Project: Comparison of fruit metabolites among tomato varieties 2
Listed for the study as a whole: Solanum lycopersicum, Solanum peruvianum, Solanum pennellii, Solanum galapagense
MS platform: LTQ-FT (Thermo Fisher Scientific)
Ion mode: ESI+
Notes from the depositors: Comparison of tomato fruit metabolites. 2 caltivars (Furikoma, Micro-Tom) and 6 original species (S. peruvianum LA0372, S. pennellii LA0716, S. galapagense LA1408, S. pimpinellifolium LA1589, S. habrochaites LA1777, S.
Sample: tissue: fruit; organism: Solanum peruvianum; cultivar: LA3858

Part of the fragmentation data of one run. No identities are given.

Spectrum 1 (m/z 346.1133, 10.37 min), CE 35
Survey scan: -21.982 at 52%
Product m/z | abundance
----- | -----
119.049 | 1
137.182 | 33
142.131 | 1
152.066 | 2
154.073 | 100
184.017 | 60
214.141 | 3
271.118 | 2
277.980 | 3
287.104 | 1
301.194 | 1
316.205 | 2
327.966 | 10
337.213 | 1

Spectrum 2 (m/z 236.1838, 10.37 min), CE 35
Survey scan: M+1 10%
Product m/z | abundance
----- | -----
86.096 | 100
87.167 | 65
151.214 | 3
166.151 | 25
208.117 | 2

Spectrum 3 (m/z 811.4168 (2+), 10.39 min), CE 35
Product m/z | abundance
----- | -----
308.167 | 3
439.173 | 2
456.167 | 1
457.241 | 1
538.291 | 2
666.255 | 16
667.137 | 3
671.342 | 2
680.333 | 61
681.505 | 4
722.331 | 3
723.097 | 14
727.984 | 6
728.897 | 2
736.802 | 100
737.474 | 34
764.570 | 2
788.360 | 22
789.052 | 6
792.765 | 2
793.653 | 12
794.476 | 4
801.785 | 2
802.561 | 2
994.416 | 4
995.566 | 5
1065.447 | 6
1066.410 | 7
1067.493 | 3
1164.648 | 12
1165.499 | 19
1166.418 | 7
1221.473 | 4
1222.517 | 8
1223.639 | 3
1224.610 | 1

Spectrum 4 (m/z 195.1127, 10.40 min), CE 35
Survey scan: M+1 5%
Product m/z | abundance
----- | -----
107.050 | 8
110.109 | 43
122.157 | 1
133.156 | 27
149.086 | 7
151.199 | 11
153.191 | 9
154.096 | 32
159.205 | 3
162.944 | 7
164.919 | 1
167.054 | 27
177.044 | 100
178.146 | 4
180.209 | 3

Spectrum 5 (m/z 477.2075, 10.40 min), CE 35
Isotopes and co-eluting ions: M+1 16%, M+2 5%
Product m/z | abundance
----- | -----
137.172 | 25
144.071 | 6
154.067 | 71
162.148 | 100
322.710 | 1
323.946 | 3

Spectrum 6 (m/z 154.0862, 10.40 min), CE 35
Product m/z | abundance
----- | -----
137.082 | 100

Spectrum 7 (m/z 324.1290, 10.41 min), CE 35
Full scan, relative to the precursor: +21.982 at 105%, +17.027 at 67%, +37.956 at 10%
Product m/z | abundance
----- | -----
212.121 | 3
268.140 | 100

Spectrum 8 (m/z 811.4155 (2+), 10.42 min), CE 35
Product m/z | abundance
----- | -----
308.194 | 3
396.262 | 2
439.287 | 1
456.173 | 3
555.235 | 2
666.283 | 14
667.188 | 3
671.600 | 2
680.186 | 53
680.944 | 24
682.529 | 1
714.933 | 1
723.070 | 17
727.768 | 2
728.406 | 4
736.727 | 100
737.425 | 43
781.346 | 2
788.570 | 24
789.496 | 3
793.648 | 8
794.516 | 3
802.114 | 6
994.386 | 3
995.424 | 4
1065.526 | 4
1066.460 | 11
1067.475 | 2
1164.483 | 11
1165.499 | 24
1166.474 | 10
1221.726 | 4
1222.567 | 9
1223.609 | 2
1359.653 | 2
1360.796 | 2

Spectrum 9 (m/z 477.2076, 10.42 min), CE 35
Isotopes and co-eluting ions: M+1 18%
Product m/z | abundance
----- | -----
137.114 | 27
144.178 | 6
154.048 | 72
162.024 | 100
323.097 | 1
323.852 | 4

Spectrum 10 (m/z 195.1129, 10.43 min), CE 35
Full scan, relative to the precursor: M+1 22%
Product m/z | abundance
----- | -----
110.141 | 1
133.164 | 2
138.108 | 100
154.042 | 2
177.113 | 5

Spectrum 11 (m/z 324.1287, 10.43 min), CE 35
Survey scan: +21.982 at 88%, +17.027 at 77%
Product m/z | abundance
----- | -----
212.110 | 3
268.186 | 100

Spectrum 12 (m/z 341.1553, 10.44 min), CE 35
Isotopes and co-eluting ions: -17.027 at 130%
Product m/z | abundance
----- | -----
109.947 | 3
129.979 | 5
132.957 | 5
137.078 | 10
154.075 | 19
157.169 | 1
162.173 | 100
166.134 | 2
175.987 | 11
184.181 | 1
184.851 | 6
191.183 | 1
207.133 | 1
236.211 | 6
240.739 | 5
241.767 | 3
243.063 | 8
250.075 | 4
250.980 | 2
253.006 | 1
259.006 | 1
263.707 | 3
265.260 | 3
271.103 | 4
278.838 | 3
295.022 | 6
296.135 | 11
297.164 | 14
300.277 | 16
305.341 | 11
309.191 | 2
313.318 | 7
317.109 | 4
322.909 | 45
324.393 | 11
325.341 | 5

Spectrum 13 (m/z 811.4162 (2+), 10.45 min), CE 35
Product m/z | abundance
----- | -----
308.214 | 3
439.157 | 2
456.198 | 1
538.261 | 1
539.240 | 1
665.736 | 4
666.469 | 11
667.337 | 1
671.674 | 1
680.434 | 49
681.380 | 3
723.044 | 14
727.919 | 2
728.678 | 4
736.900 | 100
737.905 | 6
788.542 | 18
789.463 | 1
793.730 | 11
794.483 | 2
801.793 | 3
802.520 | 2
994.392 | 2
995.489 | 3
996.500 | 1
1065.420 | 4
1066.457 | 9
1067.518 | 2
1164.575 | 6
1165.547 | 16
1166.521 | 6
1182.559 | 1
1221.486 | 3
1222.559 | 6
1223.554 | 3
1359.587 | 2

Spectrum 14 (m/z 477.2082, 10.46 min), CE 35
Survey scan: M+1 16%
Product m/z | abundance
----- | -----
137.145 | 26
154.070 | 82
162.040 | 100
323.704 | 4
460.385 | 1

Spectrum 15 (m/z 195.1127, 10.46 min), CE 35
Product m/z | abundance
----- | -----
89.043 | 2
133.167 | 1
138.105 | 100
154.033 | 1
177.150 | 5

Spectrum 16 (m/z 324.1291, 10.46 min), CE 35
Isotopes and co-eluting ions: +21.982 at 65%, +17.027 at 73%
Product m/z | abundance
----- | -----
212.165 | 3
268.180 | 100

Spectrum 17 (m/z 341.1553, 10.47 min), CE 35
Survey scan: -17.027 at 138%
Product m/z | abundance
----- | -----
122.973 | 3
139.106 | 2
158.964 | 1
162.179 | 78
165.919 | 1
177.050 | 3
190.114 | 7
191.143 | 1
192.049 | 5
201.109 | 1
209.220 | 2
213.218 | 2
219.224 | 3
224.895 | 3
235.199 | 2
235.986 | 5
243.032 | 14
247.160 | 5
253.219 | 3
257.224 | 2
269.154 | 4
276.053 | 8
278.884 | 2
287.096 | 2
295.077 | 20
296.088 | 4
300.074 | 3
310.775 | 6
313.155 | 4
314.040 | 4
317.693 | 3
323.250 | 100
323.980 | 21
325.147 | 15
330.682 | 2
332.168 | 4

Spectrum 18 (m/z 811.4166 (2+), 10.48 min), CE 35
Product m/z | abundance
----- | -----
308.251 | 2
309.318 | 1
456.339 | 3
555.148 | 1
626.391 | 1
657.862 | 2
666.299 | 13
667.000 | 2
671.254 | 2
680.238 | 52
680.902 | 16
681.547 | 2
682.589 | 2
722.779 | 12
723.395 | 3
728.099 | 5
728.952 | 2
736.755 | 100
737.490 | 35
788.610 | 23
793.550 | 9
802.122 | 5
994.506 | 2
995.354 | 5
1065.461 | 4
1066.456 | 7
1067.346 | 2
1137.554 | 1
1164.473 | 7
1165.469 | 17
1166.483 | 7
1167.527 | 2
1221.522 | 3
1222.561 | 8
1223.459 | 6
1359.773 | 2

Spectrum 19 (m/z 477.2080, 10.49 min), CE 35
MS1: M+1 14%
Product m/z | abundance
----- | -----
137.027 | 21
144.182 | 5
154.191 | 69
162.036 | 100
323.863 | 3

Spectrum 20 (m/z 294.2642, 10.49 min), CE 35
Product m/z | abundance
----- | -----
173.095 | 4
249.031 | 100
276.086 | 1

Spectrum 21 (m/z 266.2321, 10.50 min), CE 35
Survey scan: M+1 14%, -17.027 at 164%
Product m/z | abundance
----- | -----
126.985 | 3
136.098 | 2
137.896 | 2
155.116 | 1
164.078 | 1
166.215 | 18
166.961 | 5
174.082 | 5
181.087 | 1
195.184 | 2
201.975 | 52
203.070 | 3
203.907 | 2
210.238 | 1
218.251 | 2
221.143 | 2
222.166 | 2
223.124 | 2
230.025 | 2
235.226 | 3
238.005 | 100
238.950 | 3
242.981 | 3
248.165 | 3
249.087 | 8
249.763 | 2
251.101 | 6

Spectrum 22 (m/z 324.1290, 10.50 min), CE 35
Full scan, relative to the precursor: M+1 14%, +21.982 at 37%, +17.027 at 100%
Product m/z | abundance
----- | -----
212.087 | 3
268.197 | 100

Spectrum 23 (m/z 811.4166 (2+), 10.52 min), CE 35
Product m/z | abundance
----- | -----
308.193 | 2
421.357 | 1
456.304 | 1
538.409 | 2
666.402 | 11
671.665 | 1
680.373 | 48
681.479 | 3
722.955 | 13
727.816 | 3
728.570 | 1
736.923 | 100
737.900 | 5
788.537 | 18
793.607 | 7
794.391 | 2
802.098 | 6
994.453 | 3
995.577 | 3
1065.369 | 3
1066.357 | 5
1067.469 | 2
1137.592 | 1
1164.557 | 6
1165.543 | 15
1166.533 | 4
1221.395 | 3
1222.500 | 6
1223.528 | 2

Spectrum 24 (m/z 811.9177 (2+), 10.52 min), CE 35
Product m/z | abundance
----- | -----
308.304 | 4
456.306 | 2
539.174 | 1
666.046 | 2
666.755 | 13
667.574 | 3
672.262 | 2
680.190 | 26
680.935 | 49
682.092 | 2
722.724 | 7
723.618 | 12
728.203 | 6
728.919 | 2
736.767 | 44
737.549 | 100
780.490 | 2
788.879 | 23
789.590 | 5
794.170 | 13
795.210 | 2
802.570 | 4
995.486 | 2
996.395 | 2
1065.619 | 4
1066.526 | 6
1067.469 | 7
1164.495 | 6
1165.464 | 15
1166.511 | 19
1167.414 | 3
1221.476 | 2
1222.569 | 5
1223.567 | 6
1224.512 | 3
1360.618 | 2

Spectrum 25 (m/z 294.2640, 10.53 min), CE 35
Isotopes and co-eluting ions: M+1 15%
Product m/z | abundance
----- | -----
173.145 | 2
249.071 | 100
276.134 | 1

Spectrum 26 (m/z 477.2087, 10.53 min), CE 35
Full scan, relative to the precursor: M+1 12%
Product m/z | abundance
----- | -----
137.101 | 23
144.109 | 9
154.063 | 75
162.141 | 100
212.780 | 1
277.081 | 2
324.151 | 2
428.835 | 1
432.361 | 2
454.998 | 2
458.892 | 4
467.833 | 2

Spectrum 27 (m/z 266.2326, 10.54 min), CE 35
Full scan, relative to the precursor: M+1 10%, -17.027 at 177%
Product m/z | abundance
----- | -----
133.104 | 2
138.120 | 7
140.099 | 2
148.036 | 1
160.798 | 1
166.083 | 11
166.970 | 10
174.070 | 8
174.928 | 2
175.923 | 1
194.206 | 2
195.060 | 9
201.106 | 2
201.977 | 63
203.073 | 4
208.060 | 2
209.936 | 1
218.194 | 1
222.858 | 6
225.048 | 5
230.111 | 3
234.172 | 1
237.930 | 100
239.011 | 8
247.015 | 3
248.028 | 10
249.016 | 5
250.974 | 4

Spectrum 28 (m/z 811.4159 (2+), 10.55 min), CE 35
Product m/z | abundance
----- | -----
308.311 | 3
439.204 | 2
456.207 | 2
533.798 | 1
538.396 | 2
555.278 | 1
626.555 | 2
666.162 | 12
666.922 | 5
671.304 | 1
680.206 | 47
680.983 | 15
682.342 | 1
722.948 | 15
728.111 | 7
736.805 | 100
737.473 | 33
779.894 | 2
788.343 | 17
789.048 | 9
793.582 | 9
794.380 | 3
796.351 | 1
802.097 | 3
994.401 | 3
995.402 | 3
1065.476 | 4
1066.464 | 7
1067.499 | 2
1164.458 | 8
1165.506 | 23
1166.428 | 5
1221.639 | 3
1222.622 | 9
1223.522 | 4
1359.640 | 1

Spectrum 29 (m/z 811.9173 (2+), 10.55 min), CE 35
Product m/z | abundance
----- | -----
308.199 | 2
439.183 | 3
440.195 | 2
456.191 | 2
666.086 | 7
667.000 | 12
671.479 | 2
680.615 | 71
681.412 | 11
682.218 | 2
722.692 | 5
723.528 | 17
728.568 | 6
736.680 | 38
737.308 | 100
737.961 | 28
780.436 | 2
788.798 | 22
789.573 | 9
794.069 | 10
794.876 | 4
802.639 | 6
994.583 | 3
995.445 | 4
996.438 | 3
1065.345 | 3
1066.496 | 7
1067.410 | 7
1164.534 | 7
1165.513 | 12
1166.546 | 19
1167.559 | 3
1221.572 | 3
1222.804 | 6
1223.627 | 8
1224.608 | 3

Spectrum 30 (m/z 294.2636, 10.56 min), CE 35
Product m/z | abundance
----- | -----
173.025 | 2
249.121 | 100
276.179 | 2

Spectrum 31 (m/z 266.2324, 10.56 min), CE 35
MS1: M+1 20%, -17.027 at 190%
Product m/z | abundance
----- | -----
119.056 | 4
136.072 | 1
138.022 | 4
153.979 | 1
165.956 | 5
167.089 | 5
173.987 | 3
175.001 | 2
196.165 | 4
202.008 | 52
203.144 | 7
218.227 | 2
220.137 | 4
223.069 | 4
224.800 | 2
230.188 | 2
235.268 | 2
236.123 | 2
237.941 | 100
239.031 | 5
243.066 | 1
247.155 | 2
248.177 | 7
250.833 | 3

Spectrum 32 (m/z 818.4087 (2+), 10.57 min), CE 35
Product m/z | abundance
----- | -----
278.218 | 4
472.141 | 9
554.263 | 3
571.303 | 7
642.269 | 4
657.934 | 3
665.905 | 17
671.105 | 3
679.741 | 30
680.376 | 19
687.913 | 5
722.440 | 6
727.526 | 7
736.298 | 42
736.956 | 30
744.331 | 10
744.945 | 5
764.427 | 3
778.034 | 51
786.549 | 100
791.292 | 3
795.800 | 3
800.731 | 7
801.440 | 8
808.270 | 6
994.545 | 11
995.440 | 4
1065.324 | 18
1066.379 | 4
1136.534 | 3
1164.439 | 42
1165.540 | 18
1221.512 | 11
1222.595 | 6
1358.515 | 8
1359.628 | 5

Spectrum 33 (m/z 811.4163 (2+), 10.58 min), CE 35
Product m/z | abundance
----- | -----
308.156 | 2
538.491 | 1
555.237 | 1
611.708 | 1
627.174 | 1
666.230 | 10
666.980 | 3
671.306 | 1
680.246 | 43
680.946 | 12
691.113 | 1
722.777 | 9
723.506 | 3
727.940 | 7
736.942 | 100
737.924 | 5
780.331 | 2
781.440 | 1
788.265 | 14
788.956 | 4
793.667 | 10
802.047 | 5
994.462 | 2
995.568 | 4
996.585 | 1
1065.541 | 4
1066.470 | 8
1067.610 | 2
1148.273 | 1
1164.500 | 7
1165.560 | 16
1166.560 | 4
1221.506 | 2
1222.565 | 6
1223.495 | 3
1359.705 | 2

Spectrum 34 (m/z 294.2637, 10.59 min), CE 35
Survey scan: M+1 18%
Product m/z | abundance
----- | -----
172.911 | 3
249.070 | 100
276.169 | 3

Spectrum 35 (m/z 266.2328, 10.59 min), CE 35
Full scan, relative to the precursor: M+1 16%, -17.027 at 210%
Product m/z | abundance
----- | -----
108.122 | 1
122.077 | 1
138.050 | 3
166.087 | 14
167.112 | 14
174.047 | 2
174.837 | 1
191.955 | 1
195.183 | 10
196.175 | 1
202.018 | 51
203.099 | 10
207.059 | 1
209.205 | 2
210.097 | 1
218.225 | 4
220.988 | 3
221.994 | 2
223.042 | 3
224.061 | 2
230.128 | 3
231.093 | 4
237.922 | 100
239.025 | 2
248.041 | 15
249.032 | 9
251.128 | 4
256.783 | 3

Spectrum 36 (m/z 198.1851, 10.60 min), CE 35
Product m/z | abundance
----- | -----
58.062 | 2
76.935 | 1
79.080 | 20
82.089 | 5
83.083 | 100
105.076 | 3
105.954 | 2
110.101 | 12
111.148 | 32
119.051 | 4
121.163 | 69
125.123 | 26
135.139 | 10
139.147 | 4
140.107 | 2
152.120 | 5
154.106 | 4
157.121 | 1
163.028 | 16
168.096 | 7
170.139 | 2
180.072 | 43
181.056 | 8
188.988 | 11

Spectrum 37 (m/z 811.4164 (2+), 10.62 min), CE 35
Product m/z | abundance
----- | -----
308.218 | 3
439.354 | 2
457.276 | 1
538.154 | 1
626.153 | 1
666.187 | 13
666.865 | 3
680.207 | 47
681.000 | 16
722.794 | 13
723.581 | 5
727.861 | 6
728.807 | 1
736.768 | 100
737.496 | 31
738.638 | 1
780.387 | 2
788.475 | 22
793.840 | 11
801.828 | 2
802.600 | 1
994.261 | 2
995.439 | 3
996.469 | 1
1065.520 | 4
1066.514 | 6
1067.514 | 2
1137.520 | 1
1164.484 | 9
1165.469 | 15
1166.485 | 6
1167.616 | 1
1221.504 | 3
1222.440 | 7
1223.398 | 2
1359.434 | 1

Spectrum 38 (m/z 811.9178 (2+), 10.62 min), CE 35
Product m/z | abundance
----- | -----
308.308 | 3
609.273 | 2
666.158 | 5
666.971 | 15
672.050 | 2
680.189 | 25
680.906 | 58
681.952 | 3
723.280 | 22
723.931 | 7
727.933 | 4
728.960 | 4
736.885 | 71
737.540 | 100
738.449 | 6
781.105 | 2
788.817 | 22
789.542 | 13
794.121 | 14
794.971 | 3
802.567 | 5
994.660 | 4
995.511 | 2
996.561 | 5
1065.358 | 4
1066.460 | 5
1067.484 | 5
1164.496 | 8
1165.527 | 12
1166.498 | 17
1167.668 | 5
1221.484 | 3
1222.478 | 7
1223.571 | 8
1224.563 | 4
1360.677 | 2

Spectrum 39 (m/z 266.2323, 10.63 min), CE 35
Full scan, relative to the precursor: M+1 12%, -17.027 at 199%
Product m/z | abundance
----- | -----
118.898 | 2
138.019 | 3
162.972 | 1
166.172 | 14
167.160 | 7
173.862 | 4
175.150 | 4
183.146 | 2
191.165 | 1
195.052 | 5
196.123 | 1
202.070 | 74
203.106 | 5
219.932 | 3
220.927 | 2
221.889 | 2
223.045 | 4
230.112 | 2
234.227 | 2
238.018 | 100
239.043 | 6
242.977 | 1
248.113 | 11
248.717 | 2
250.163 | 2
251.023 | 2
257.306 | 3

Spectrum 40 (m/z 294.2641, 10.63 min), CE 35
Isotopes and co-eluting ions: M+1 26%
Product m/z | abundance
----- | -----
173.136 | 2
249.035 | 100
